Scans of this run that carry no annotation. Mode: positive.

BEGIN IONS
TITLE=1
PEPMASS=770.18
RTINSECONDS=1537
752.585 15
751.432 54
750.526 24
727.479 10
709.545 9
628.493 28
607.241 9
598.359 8
597.413 16
575.077 10
560.465 10
559.409 32
558.423 100
546.283 8
541.444 31
540.442 89
539.375 19
538.422 18
537.653 14
531.382 14
530.515 14
523.427 18
521.482 11
520.416 21
512.499 9
511.377 9
502.425 11
496.407 13
495.510 13
467.499 8
466.423 16
449.431 9
448.487 17
446.285 23
428.333 36
236.121 26
END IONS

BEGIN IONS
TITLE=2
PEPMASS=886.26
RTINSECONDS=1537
869.494 7
868.438 14
867.424 27
849.410 3
658.249 3
643.609 4
642.505 9
641.452 21
625.552 2
624.451 3
623.431 7
612.308 3
611.290 8
541.290 8
540.276 24
539.258 100
385.248 9
314.255 6
313.286 43
312.256 4
311.196 18
293.191 12
257.190 2
END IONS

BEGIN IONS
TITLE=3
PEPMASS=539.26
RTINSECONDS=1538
521.431 3
503.284 4
397.206 2
355.351 10
314.182 11
313.247 100
265.006 9
257.207 47
240.159 8
239.084 44
208.935 3
191.008 19
151.101 2
END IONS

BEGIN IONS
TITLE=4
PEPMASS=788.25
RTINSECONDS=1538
771.321 100
769.641 7
768.732 3
751.489 2
727.346 5
683.531 2
647.524 4
615.525 6
614.577 3
595.407 4
593.093 4
577.491 7
576.563 5
575.560 6
547.212 9
397.147 4
357.072 10
353.209 4
339.263 10
313.283 21
311.303 4
309.216 4
265.145 3
END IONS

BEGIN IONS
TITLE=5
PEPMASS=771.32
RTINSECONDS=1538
754.697 15
753.870 7
753.012 29
752.120 11
731.928 19
727.475 75
714.551 17
696.332 6
690.150 13
683.268 14
665.461 21
639.745 20
621.171 49
595.539 7
551.204 36
547.336 72
532.963 13
507.264 12
503.241 15
488.790 6
485.174 8
484.368 7
474.477 6
459.339 37
441.306 27
397.093 43
371.189 11
357.100 100
353.204 42
313.108 93
311.313 17
309.259 70
269.823 6
265.174 48
223.016 11
221.166 33
END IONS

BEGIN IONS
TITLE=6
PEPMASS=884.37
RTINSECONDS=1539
867.373 37
849.411 3
658.412 2
641.463 29
623.453 12
611.266 11
539.246 100
537.224 5
523.510 2
385.326 11
313.347 50
311.316 22
293.218 12
283.195 2
257.270 3
END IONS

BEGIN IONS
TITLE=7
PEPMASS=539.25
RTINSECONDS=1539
521.377 4
503.201 4
397.266 4
355.357 7
313.286 100
264.909 11
257.171 64
246.984 3
239.216 48
208.931 3
190.979 15
151.069 2
END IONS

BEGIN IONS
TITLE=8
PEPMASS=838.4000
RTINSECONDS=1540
821.404 9
820.744 3
819.413 2
803.508 8
643.021 2
595.339 20
593.417 2
577.437 78
575.468 8
565.172 41
563.329 3
540.313 2
539.221 100
537.239 3
511.163 2
465.270 6
357.241 3
339.252 60
337.292 3
331.202 2
314.289 2
313.273 69
265.302 3
END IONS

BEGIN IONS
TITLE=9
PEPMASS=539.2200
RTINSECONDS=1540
503.264 2
355.294 10
313.231 100
264.988 7
257.222 34
239.113 35
208.917 4
190.979 11
END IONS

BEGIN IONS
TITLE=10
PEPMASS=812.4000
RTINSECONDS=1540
794.519 2
777.439 5
618.002 3
568.964 8
567.340 4
551.529 98
539.247 92
511.292 5
465.207 7
341.322 6
331.099 3
313.232 100
285.273 3
END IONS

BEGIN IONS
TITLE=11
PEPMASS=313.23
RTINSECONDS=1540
257.264 100
239.035 46
237.212 3
221.223 6
201.103 3
187.151 4
177.112 5
163.170 2
151.075 9
149.013 4
145.127 3
138.981 3
137.002 27
134.959 6
125.123 7
123.104 33
121.066 8
116.893 5
111.082 8
109.074 61
103.021 6
99.099 4
96.980 20
95.036 65
93.103 2
88.982 6
END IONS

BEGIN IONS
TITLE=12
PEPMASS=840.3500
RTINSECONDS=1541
822.339 6
821.242 14
804.431 4
803.379 8
596.500 9
595.405 20
594.691 2
579.501 12
578.546 27
577.507 63
567.267 7
566.317 14
565.291 38
541.268 7
540.275 29
539.246 100
511.236 4
491.248 2
465.244 7
357.280 3
341.379 9
340.316 15
339.276 64
331.202 2
314.347 13
313.301 92
285.197 2
265.183 2
END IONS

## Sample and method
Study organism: Uncultured marine microbial community
Mass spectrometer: LTQ
Study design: Intact polar lipids were extracted from marine particulate organic matter collected in the water column of a Pacific Ocean trench region. Runs are labelled by sampling depth and ionization mode.
Material: marine particulate organic matter
Setting: water column depth 140 m
Extract: intact polar lipids
Method: positive ionization, LTQ
Study: Intact Polar Lipids from Marine Particulate Org Surface
MassIVE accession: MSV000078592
